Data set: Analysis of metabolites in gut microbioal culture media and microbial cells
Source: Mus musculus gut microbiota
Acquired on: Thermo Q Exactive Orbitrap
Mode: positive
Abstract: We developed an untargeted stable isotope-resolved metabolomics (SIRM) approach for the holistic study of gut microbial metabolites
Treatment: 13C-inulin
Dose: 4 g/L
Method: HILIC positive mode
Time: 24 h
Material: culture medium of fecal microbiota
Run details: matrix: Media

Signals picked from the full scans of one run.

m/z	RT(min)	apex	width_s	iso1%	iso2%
232.0364	6.85	1.2e6	9	-	-
197.0580	6.85	1.2e6	7	-	-
215.1024	6.85	1.2e6	9	-	-
216.1139	6.85	1.2e6	7	-	-
241.1179	6.85	1.2e6	9	-	-
201.1230	6.85	1.2e6	9	-	-
143.0450	6.85	1.1e6	6	-	-
245.1127	6.85	1.1e6	9	-	-
265.1500	6.85	1.1e6	6	-	-
189.0867	6.85	1.1e6	10	-	-
263.1131	6.85	1.1e6	9	-	-
162.1047	6.85	1.1e6	6	-	-
239.1412	6.85	1.1e6	6	-	-
276.0642	6.85	1.0e6	7	-	-
312.0850	6.85	1.0e6	6	-	-
321.1106	6.85	1.0e6	6	-	-
363.1959	6.85	1.0e6	9	-	-
258.1807	6.85	1.0e6	9	-	-
445.2281	6.85	9.9e5	7	-	-
198.0759	6.85	9.8e5	11	-	-
331.1602	6.85	9.8e5	6	-	-
272.0718	6.85	9.5e5	6	-	-
217.0816	6.85	9.5e5	7	-	-
145.0606	6.85	9.5e5	10	-	-
158.0811	6.85	9.5e5	7	-	-
219.0797	6.85	9.4e5	7	-	-
358.1601	6.85	9.4e5	9	-	-
315.0853	6.85	9.2e5	9	-	-
131.0814	6.85	8.9e5	26	-	-
225.1231	6.85	8.6e5	16	-	-
264.1546	6.85	8.6e5	6	-	-
288.1562	6.85	8.2e5	13	-	-
194.0480	6.85	8.2e5	6	-	-
268.1626	6.85	8.1e5	7	-	-
203.0846	6.85	8.1e5	7	-	-
146.0598	6.85	8.1e5	9	-	-
154.0437	6.85	8.0e5	7	-	-
589.2811	6.85	7.7e5	4	-	-
238.1197	6.85	7.1e5	7	-	-
146.1083	6.85	7.0e5	11	-	-
290.1339	6.85	6.7e5	10	-	-
248.0582	6.85	6.5e5	14	-	-
327.1655	6.85	6.3e5	23	-	-
278.1155	6.87	5.7e6	27	-	-
127.0502	6.87	5.1e6	7	-	-
213.1230	6.87	4.7e6	11	-	-
237.0864	6.87	3.6e6	10	-	-
395.1772	6.87	2.7e6	13	40	-
330.1651	6.87	2.2e6	16	-	-
184.1078	6.87	2.0e6	10	-	-
74.0244	6.87	1.6e6	10	-	-
136.9725	6.87	1.4e6	11	-	-
73.0784	6.87	1.3e6	6	-	-
215.0847	6.87	1.2e6	7	-	-
160.0061	6.87	1.1e6	9	-	-
304.1702	6.87	1.1e6	7	-	-
356.2188	6.87	9.9e5	10	-	-
264.0996	6.87	9.8e5	11	-	-
224.1276	6.87	9.4e5	9	-	-
90.9676	6.87	9.2e5	6	-	-
119.0718	6.87	8.9e5	11	-	-
248.1235	6.87	7.6e5	13	-	-
306.1653	6.87	7.5e5	10	-	-
341.1813	6.87	7.3e5	6	-	-
362.1917	6.87	7.3e5	13	-	-
256.1294	6.87	6.8e5	7	-	-
70.0659	6.90	3.1e6	6	-	-
253.0925	6.90	3.1e6	13	-	-
178.0166	6.90	2.9e6	10	-	-
84.0813	6.90	2.8e6	14	-	-
235.1202	6.90	2.5e6	10	-	-
118.9621	6.90	1.9e6	9	-	-
207.0972	6.90	1.7e6	9	-	-
118.0781	6.90	1.5e6	9	-	-
198.0977	6.90	1.4e6	7	-	-
268.1134	6.90	1.3e6	6	-	-
89.0980	6.90	1.1e6	13	-	-
304.0245	6.90	7.5e5	10	-	-
391.1815	6.90	7.2e5	10	-	-
135.1030	6.92	6.6e6	14	-	-
243.1083	6.92	6.2e6	16	-	-
118.0809	6.92	3.5e6	10	-	-
226.0818	6.92	2.1e6	16	-	-
152.0565	6.92	1.9e6	13	-	-
134.0995	6.92	1.7e6	9	-	-
196.0910	6.92	1.5e6	9	-	-
149.1000	6.92	1.3e6	17	-	-
155.0666	6.92	9.9e5	10	-	-
343.1968	6.92	8.9e5	10	-	-
272.0073	6.92	8.2e5	11	-	-
271.0919	6.92	7.2e5	9	-	-
118.0527	6.94	3.9e6	17	-	-
73.0784	6.94	2.5e6	6	-	-
272.0886	6.94	1.6e6	10	-	-
274.0915	6.94	1.4e6	10	-	-
214.0818	6.94	1.2e6	13	-	-
285.1284	6.94	1.0e6	9	-	-
227.1321	6.94	7.8e5	10	-	-
273.0557	6.94	7.6e5	11	-	-
286.1140	6.97	2.2e6	11	-	-
153.0599	6.97	1.1e6	10	-	-
374.1663	6.97	8.5e5	14	-	-
195.0762	6.99	4.8e6	11	9	-
291.0842	6.99	1.7e6	7	-	-
172.1330	6.99	1.7e6	14	-	-
472.2878	6.99	1.4e6	10	-	-
136.0755	6.99	1.2e6	9	-	-
209.0555	6.99	1.2e6	9	-	-
136.0708	6.99	1.1e6	7	-	-
245.0764	6.99	1.1e6	16	-	-
292.1497	6.99	1.1e6	9	-	-
115.0505	7.01	6.8e6	9	-	-
720.3659	7.01	4.8e6	11	41	-
194.0807	7.01	4.7e6	9	13	9
240.1086	7.01	2.1e6	13	-	-
177.1153	7.01	2.1e6	7	-	-
90.0554	7.01	2.0e6	13	-	-
291.9594	7.01	2.0e6	13	-	-
117.0572	7.01	1.5e6	11	-	-
137.0741	7.01	1.4e6	9	-	-
270.1651	7.01	1.4e6	20	-	-
231.0907	7.01	1.2e6	13	-	-
205.1003	7.01	1.1e6	9	-	-
225.1722	7.01	1.0e6	7	-	-
198.1234	7.01	7.5e5	10	-	-
119.0808	7.04	4.6e6	7	15	-
118.1218	7.04	2.8e6	9	8	-
216.0975	7.04	2.6e6	13	-	-
205.1180	7.04	2.1e6	16	-	-
317.1999	7.04	1.8e6	24	-	-
145.0970	7.04	1.7e6	13	-	-
159.1127	7.04	1.6e6	13	-	-
96.0812	7.04	1.2e6	17	-	-
228.0320	7.04	1.1e6	10	-	-
174.0953	7.04	8.6e5	23	-	-
148.0755	7.04	8.5e5	6	-	-
194.1173	7.04	8.4e5	14	-	-
350.2112	7.04	8.4e5	13	-	-
181.0968	7.04	8.1e5	11	-	-
324.1294	7.04	7.9e5	11	-	-
446.2970	7.04	6.9e5	7	-	-
389.2496	7.04	6.5e5	11	-	-
183.0843	7.04	6.4e5	9	-	-
246.1807	7.06	6.8e6	13	11	-
240.1491	7.06	6.2e6	66	16	-
319.2065	7.06	3.2e6	23	-	-
318.2029	7.06	8.2e5	17	-	-
321.2132	7.09	1.1e6	24	-	-
360.6864	7.11	6.0e6	10	8	-
119.0834	7.11	3.4e6	6	-	-
176.1279	7.11	1.4e6	10	-	-
385.2185	7.11	9.3e5	17	-	-
184.0602	7.11	6.4e5	13	-	-
116.0664	7.13	2.3e6	7	-	-
86.0606	7.13	2.3e6	13	-	-
74.0244	7.13	2.2e6	11	-	-
192.0864	7.13	1.8e6	16	-	-
229.0927	7.13	1.6e6	13	-	-
320.2098	7.13	6.8e5	13	-	-
134.1175	7.16	6.0e6	23	8	19
74.0971	7.16	5.7e6	6	-	-
148.0425	7.16	3.9e6	13	6	-
275.0689	7.16	9.2e5	13	-	-
296.0983	7.16	6.8e5	14	-	-
144.1018	7.16	6.4e5	17	-	-
167.1541	7.18	3.9e6	36	13	-
203.1024	7.18	1.3e6	21	-	-
122.0962	7.18	6.5e5	7	-	-
117.0679	7.20	1.6e6	16	-	-
185.1646	7.20	1.3e6	21	-	-
231.1336	7.20	1.1e6	13	-	-
256.0577	7.20	9.5e5	17	-	-
202.0819	7.23	5.4e6	13	8	-
143.0814	7.23	3.6e6	11	-	-
185.0555	7.23	3.5e6	13	9	-
116.0751	7.23	2.7e6	16	-	-
116.0669	7.23	2.7e6	11	-	-
74.0792	7.23	2.2e6	20	-	-
114.0552	7.23	9.3e5	19	-	-
116.0373	7.25	1.1e6	10	-	-
116.1053	7.25	8.1e5	19	-	-
263.1627	7.25	7.4e5	19	-	-
118.0751	7.28	1.6e6	7	-	-
253.1291	7.28	8.2e5	29	-	-
157.0971	7.28	7.5e5	24	-	-
264.1659	7.30	3.1e6	16	-	-
154.0433	7.30	6.6e5	34	-	-
143.0814	7.32	5.5e6	6	-	-
235.1679	7.32	7.9e5	14	-	-
240.1911	7.32	7.1e5	47	-	-
239.1022	7.35	6.7e5	26	-	-
166.1168	7.39	6.7e6	14	-	-
165.1135	7.39	6.7e6	13	-	-
305.1337	7.39	6.3e6	13	12	-
244.1288	7.39	5.4e6	24	11	-
163.1065	7.39	4.3e6	13	-	-
162.1034	7.39	2.9e6	14	-	-
455.2123	7.39	1.9e6	16	23	-
167.1202	7.39	1.7e6	14	-	-
354.1789	7.39	1.5e6	13	-	-
